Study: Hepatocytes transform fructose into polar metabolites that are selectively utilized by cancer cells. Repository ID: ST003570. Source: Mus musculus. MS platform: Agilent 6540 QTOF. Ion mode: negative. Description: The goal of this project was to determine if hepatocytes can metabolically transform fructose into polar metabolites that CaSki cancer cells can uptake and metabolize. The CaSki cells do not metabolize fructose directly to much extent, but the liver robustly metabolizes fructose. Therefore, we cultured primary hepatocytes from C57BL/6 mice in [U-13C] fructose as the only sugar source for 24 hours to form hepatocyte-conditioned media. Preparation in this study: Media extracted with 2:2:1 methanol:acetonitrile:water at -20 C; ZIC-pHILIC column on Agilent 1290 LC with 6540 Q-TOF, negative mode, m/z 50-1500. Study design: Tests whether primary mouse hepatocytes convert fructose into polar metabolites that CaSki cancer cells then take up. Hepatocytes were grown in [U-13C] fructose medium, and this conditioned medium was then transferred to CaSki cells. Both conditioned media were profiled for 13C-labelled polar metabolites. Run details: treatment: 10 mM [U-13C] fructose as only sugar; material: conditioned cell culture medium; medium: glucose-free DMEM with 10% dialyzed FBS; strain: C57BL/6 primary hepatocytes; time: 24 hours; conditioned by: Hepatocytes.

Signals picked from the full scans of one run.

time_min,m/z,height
14.77,238.982,4.0e3
14.87,272.929,8.7e3
15.30,191.023,8.7e4
15.32,145.100,1.0e4
15.70,286.975,3.6e3
15.78,288.980,3.7e3
16.03,272.929,8.8e3
16.25,288.983,3.2e3
16.48,288.980,3.2e3
17.32,288.978,3.6e3
17.42,328.909,3.2e3
17.45,249.978,5.6e3
17.47,562.878,5.4e3
17.50,560.880,1.2e4
18.27,61.989,9.0e3
18.42,293.180,5.3e3
18.62,394.980,3.0e3
18.68,72.994,3.2e3
19.25,244.989,3.3e3
19.30,344.983,3.4e3
